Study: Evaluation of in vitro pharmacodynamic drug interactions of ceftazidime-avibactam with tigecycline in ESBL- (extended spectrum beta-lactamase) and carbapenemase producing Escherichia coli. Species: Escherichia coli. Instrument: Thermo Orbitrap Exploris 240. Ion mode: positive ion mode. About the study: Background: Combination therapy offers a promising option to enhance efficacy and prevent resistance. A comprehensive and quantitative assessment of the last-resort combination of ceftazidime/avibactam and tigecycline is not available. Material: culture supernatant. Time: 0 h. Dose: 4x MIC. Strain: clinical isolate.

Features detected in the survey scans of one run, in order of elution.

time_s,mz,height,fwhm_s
497,176.0656,1.8e6,9
497,296.0089,1.5e6,7
497,134.0187,7.8e5,8
497,194.0220,6.6e5,8
497,298.0246,6.0e5,7
498,352.8972,7.4e6,8
498,752.7889,8.7e5,8
499,478.8432,3.3e6,10
499,166.0860,2.5e6,6
499,548.8272,1.9e6,9
499,327.0900,1.8e6,6
499,616.8142,1.7e6,9
499,395.0775,1.4e6,5
499,740.7632,7.6e5,9
499,463.0647,7.4e5,5
499,373.0956,6.4e5,6
499,742.7603,6.1e5,9
500,410.8559,5.5e6,10
500,342.8684,2.6e6,7
500,305.1081,2.5e6,6
500,480.8401,2.4e6,9
500,344.8655,1.8e6,7
500,536.8016,1.7e6,6
500,538.7986,1.6e6,6
500,606.7857,1.4e6,6
500,604.7888,1.3e6,6
500,672.7760,1.2e6,9
500,283.1261,1.0e6,6
500,674.7728,9.0e5,9
500,662.7475,8.1e5,6
500,385.0487,7.9e5,6
500,414.8498,6.1e5,10
500,732.7316,6.0e5,5
501,206.8937,3.0e6,7
501,402.8242,2.9e6,7
501,400.8271,2.8e6,7
501,261.1443,2.5e6,6
501,470.8113,2.0e6,6
501,468.8144,1.9e6,6
501,460.7826,1.5e6,6
501,528.7699,1.4e6,5
501,445.2505,1.1e6,5
501,332.8396,1.1e6,6
501,458.7856,1.1e6,6
501,518.7410,1.1e6,6
501,596.7569,1.1e6,6
501,334.8367,1.0e6,6
501,423.2688,1.0e6,6
501,526.7728,9.6e5,6
501,394.7923,8.9e5,6
501,586.7282,8.6e5,6
501,664.7444,8.2e5,6
501,404.8211,7.9e5,6
501,594.7599,7.6e5,6
501,479.2349,7.6e5,6
501,654.7155,7.3e5,6
501,472.8084,6.3e5,6
501,530.7667,6.3e5,6
501,457.2529,6.2e5,6
502,208.8908,2.1e6,7
502,392.7953,2.0e6,6
502,390.7983,1.4e6,6
502,450.7539,1.1e6,6
502,322.8108,9.7e5,6
502,440.7251,9.1e5,6
502,382.7665,8.3e5,6
502,442.7221,7.8e5,6
502,452.7508,7.2e5,6
502,520.7380,6.6e5,6
502,516.7441,6.5e5,6
502,462.7796,6.3e5,6
502,448.7568,6.3e5,6
502,576.6995,6.1e5,6
502,326.8049,6.0e5,7
503,314.7791,1.3e6,6
503,324.8078,1.2e6,6
503,256.8205,1.0e6,6
503,196.8649,9.4e5,8
503,254.8235,7.8e5,6
503,508.7123,7.7e5,6
503,252.1316,6.1e5,6
503,384.7636,5.9e5,6
504,86.0963,3.8e6,8
504,430.6963,1.1e6,6
504,432.6934,1.0e6,7
504,198.8620,9.5e5,7
504,316.7761,8.9e5,7
504,312.7820,7.4e5,7
505,230.1497,4.0e6,11
506,164.9203,1.8e6,15
506,90.0548,1.3e6,13
506,242.1498,8.0e5,11
507,70.0650,4.9e6,11
507,435.2712,8.7e5,9
507,321.0562,7.3e5,6
508,86.0963,5.7e6,7
508,263.0977,3.3e6,7
508,313.1245,1.5e6,7
508,331.0850,8.8e5,7
508,291.0926,8.1e5,6
508,247.1083,6.9e5,5
508,381.1120,6.6e5,5
509,352.1535,6.3e5,7
509,261.0457,5.9e5,5
510,320.1190,8.2e5,14
510,401.1769,6.5e5,10
511,379.1951,1.7e6,7
511,242.9851,1.3e6,8
511,142.9384,8.6e5,18
511,219.0715,7.3e5,6
512,72.0806,4.6e6,15
512,132.9871,9.7e5,8
513,276.1552,3.3e6,7
513,298.1371,3.2e6,7
513,221.0032,1.7e6,9
513,403.1757,1.3e6,8
513,305.1082,1.0e6,6
513,400.2078,9.2e5,6
513,173.1283,9.1e5,7
514,86.0963,7.1e6,6
514,194.1022,1.0e6,6
514,351.1661,7.4e5,7
514,373.1481,6.6e5,6
515,150.0582,4.1e6,15
515,287.1034,6.5e5,6
515,364.1977,5.9e5,6
516,90.0548,1.9e6,10
516,489.2552,1.0e6,7
516,386.1921,8.7e5,6
516,436.1800,6.2e5,10
517,72.0807,6.5e6,10
517,275.2075,2.2e6,32
517,289.0905,1.3e6,11
517,458.3335,1.1e6,9
517,241.1157,1.1e6,6
517,269.1506,7.8e5,8
517,228.1705,6.4e5,45
518,86.0963,7.3e6,24
518,268.1267,1.0e6,6
518,317.1817,8.0e5,6
518,325.1479,6.5e5,7
518,295.1285,6.6e6,5
518,166.0861,6.4e6,18
518,317.1105,1.4e6,5
518,703.3374,6.3e5,10
518,457.2401,6.1e5,9
519,277.1180,6.3e5,6
521,70.0650,7.2e6,30
521,150.0582,4.8e6,10
521,117.0738,2.3e6,25
521,459.2558,1.1e6,13
522,401.2869,5.6e6,10
523,118.0861,7.5e6,38
523,90.0548,2.5e6,6
523,269.1680,1.4e6,8
523,388.1510,7.5e5,21
523,559.2957,6.8e5,7
524,227.6548,7.3e5,18
525,237.0902,5.2e6,11
525,159.1126,1.3e6,6
525,110.0704,7.7e5,10
525,447.2447,6.0e5,6
526,270.1578,2.5e6,13
526,445.2291,8.0e5,16
526,233.1495,7.3e5,34
526,391.2375,7.0e5,10
527,72.0806,7.3e6,14
527,332.1813,2.8e6,6
527,364.1613,2.0e6,10
527,354.1632,1.3e6,7
528,241.1156,9.8e5,7
529,201.1232,2.2e6,8
529,276.1373,1.8e6,11
529,268.1266,1.3e6,6
529,246.1444,1.1e6,20
529,346.1969,1.0e6,9
529,282.1421,9.7e5,7
529,145.0970,8.5e5,7
530,260.1603,3.8e6,7
530,366.1631,2.6e6,6
530,415.1619,2.1e6,10
530,431.2497,1.1e6,7
530,216.1341,1.0e6,8
530,86.0599,8.8e5,9
530,424.2076,7.3e5,6
531,100.0756,7.8e5,35
531,393.1800,4.7e6,9
531,269.1106,2.2e6,7
531,197.0895,1.6e6,7
531,384.1740,1.6e6,23
531,285.1667,1.4e6,7
531,133.1051,1.1e6,35
531,423.2710,9.1e5,8
531,263.1387,8.4e5,105
531,226.1549,7.4e5,56
531,245.1376,7.3e5,7
531,558.2873,6.8e5,8
532,414.1980,6.9e6,7
532,370.2082,2.1e6,8
532,182.0810,1.4e6,31
532,289.1867,1.0e6,12
532,410.1917,8.4e5,7
532,291.0972,8.3e5,7
533,253.1180,7.4e6,7
533,159.1126,2.3e6,7
533,348.1761,1.8e6,12
533,281.1129,1.2e6,8
534,227.1000,4.0e6,7
534,317.1816,1.1e6,9
534,272.1602,9.5e5,9
534,541.3449,7.3e5,9
535,489.2547,4.6e6,7
535,488.2861,3.0e6,16
535,511.2366,1.9e6,5
535,339.1660,1.6e6,23
535,370.1580,7.1e5,11
536,332.1812,2.5e6,5
536,250.1443,9.3e5,11
536,354.1632,9.1e5,6
536,261.1533,8.6e5,4
536,299.1000,8.5e5,5
536,94.0619,7.9e5,9
536,262.1413,7.3e5,5
537,251.1407,4.0e6,11
537,559.3804,3.3e6,8
537,465.2066,8.8e5,11
537,592.3179,7.9e5,5
537,426.2455,7.0e5,11
538,176.0916,1.3e6,5
538,578.3027,6.2e5,4
539,122.0984,3.7e6,6
539,261.0904,1.1e6,7
539,302.1818,6.6e5,12
540,122.0740,4.1e6,4
540,424.2073,2.7e6,5
540,519.2290,1.6e6,5
540,393.2492,1.0e6,15
540,122.0658,7.8e5,8
540,122.0932,7.3e5,11
540,122.0946,6.9e5,11
541,381.2468,6.6e6,10
541,122.0631,5.5e6,6
541,521.2810,4.5e6,5
541,122.0997,4.5e6,8
541,122.0751,2.4e6,9
541,373.2805,1.9e6,24
541,443.2243,1.6e6,13
541,87.0439,1.4e6,10
541,228.4164,1.3e6,15
541,543.2630,1.3e6,8
541,360.2619,1.1e6,14
541,442.2290,9.2e5,10
541,122.0686,8.4e5,9
541,122.0448,8.2e5,6
541,84.0793,6.1e5,10
542,104.0729,1.1e6,4
542,717.5215,7.3e5,8
543,105.0738,5.5e6,10
543,334.1394,1.6e6,10
543,228.4185,1.3e6,7
543,511.2366,1.2e6,6
543,148.0602,9.8e5,6
543,622.3284,6.1e5,9
544,386.1918,2.3e6,13
544,575.3021,1.3e6,6
544,539.2814,8.3e5,13
544,489.2896,8.3e5,18
544,362.1918,6.3e6,19
544,337.1478,2.6e6,7
544,308.1237,2.3e6,10
544,336.1914,1.8e6,15
544,460.3126,1.0e6,13
544,596.3027,8.8e5,11
544,193.1314,8.4e5,8
544,254.1212,7.7e5,6
544,164.0292,7.7e5,6
544,436.2399,6.4e5,6
544,289.1868,6.2e5,8
545,129.0656,7.3e6,6
545,244.1290,1.7e6,14
545,421.2555,1.5e6,7
545,531.2767,1.2e6,5
545,84.0442,7.8e5,11
545,249.1251,6.6e5,6
547,70.0650,6.2e6,12
547,414.1979,2.4e6,9
547,473.2349,1.4e6,8
547,505.2321,1.1e6,15
547,70.0638,8.7e5,5
547,218.1152,7.9e5,6
548,301.1504,2.5e6,10
548,148.0773,1.0e6,13
548,556.2716,9.6e5,8
548,122.1166,7.8e5,5
548,409.1713,6.7e5,7
548,712.3613,6.4e5,9
549,283.1397,1.6e6,11
550,424.2075,2.5e6,6
550,217.1292,2.1e6,12
550,287.1033,1.1e6,16
550,176.1028,7.4e5,11
551,332.1813,2.7e6,5
551,368.2288,2.3e6,12
551,134.0810,2.2e6,7
551,332.3308,1.7e6,103
551,359.1922,1.4e6,13
551,306.1656,1.1e6,6
552,521.2812,3.5e6,4
552,283.1274,3.5e6,8
552,86.0599,1.4e6,18
552,243.1338,8.9e5,19
552,262.1415,8.7e5,5
552,148.0603,8.0e5,5
552,543.2636,7.0e5,4
553,475.2394,3.1e6,13
553,322.1428,2.7e6,15
553,237.0902,1.9e6,10
553,590.3695,8.1e5,11
553,201.1232,6.8e5,10
554,150.0581,4.5e6,12
554,159.0762,6.7e5,10
555,283.1287,4.5e6,6
555,357.1766,3.2e6,14
555,589.3659,3.1e6,9
555,182.0922,2.3e6,4
555,334.1394,1.9e6,8
555,318.1656,1.8e6,9
555,349.1503,1.8e6,8
555,146.0810,1.1e6,26
555,271.1511,7.1e5,7
556,502.3341,4.4e6,11
556,239.1024,2.3e6,7
556,345.1877,8.8e5,6
556,487.2506,8.5e5,12
556,455.2243,6.8e5,10
557,173.0918,3.6e6,3
557,403.1755,2.5e6,7
558,398.2394,8.3e5,14
559,386.1919,2.3e6,11
559,287.1170,6.5e5,7
560,150.0581,4.5e6,9
560,120.0806,1.8e6,67
560,383.2033,1.0e6,11
560,325.1503,8.3e5,15
560,222.0759,6.1e5,6
561,388.1509,2.5e6,13
561,332.1813,1.7e6,6
561,724.3728,7.7e5,10
561,269.1103,7.5e5,5
562,182.0922,4.8e6,12
562,444.3175,1.6e6,10
562,183.1126,1.1e6,6
563,199.1075,1.8e6,10
563,167.0895,9.3e5,196
563,581.2957,6.6e5,8
564,304.2995,9.9e5,108
564,289.0904,8.4e5,10
564,482.2353,6.5e5,7
565,386.2031,1.6e6,8
565,249.0980,1.3e6,9
566,150.0582,3.7e6,3
566,393.2493,3.0e6,10
566,265.1293,2.4e6,10
566,303.1448,1.0e6,11
566,188.0350,8.7e5,15
566,74.0235,8.4e5,12
567,487.2028,1.2e6,6
567,287.1478,9.3e5,7
568,86.0963,6.4e6,9
568,150.0581,4.5e6,6
568,467.2608,1.4e6,8
568,198.1235,7.8e5,14
569,70.0650,7.3e6,49
569,279.1449,4.2e6,11
569,345.1766,2.6e6,8
569,431.2133,1.8e6,16
569,304.1500,1.7e6,9
569,456.3176,9.6e5,11
569,487.2394,7.9e5,14
569,476.2821,6.0e5,9
571,440.2248,1.8e6,7
571,183.1126,1.3e6,5
572,368.1925,1.7e6,8
572,75.0261,1.0e6,13
572,412.1822,8.1e5,7
572,222.0759,7.0e5,6
573,261.0901,4.9e6,6
573,149.0265,1.5e6,13
573,301.0826,1.1e6,12
574,86.0963,6.4e6,6
574,72.0806,5.1e6,29
574,150.0581,4.3e6,7
574,449.2139,2.9e6,7
574,373.2555,2.2e6,10
574,475.2394,1.9e6,12
574,506.2967,1.1e6,19
574,642.3080,9.8e5,8
574,495.2557,8.8e5,17
574,487.2028,8.3e5,9
574,276.1551,6.0e5,9
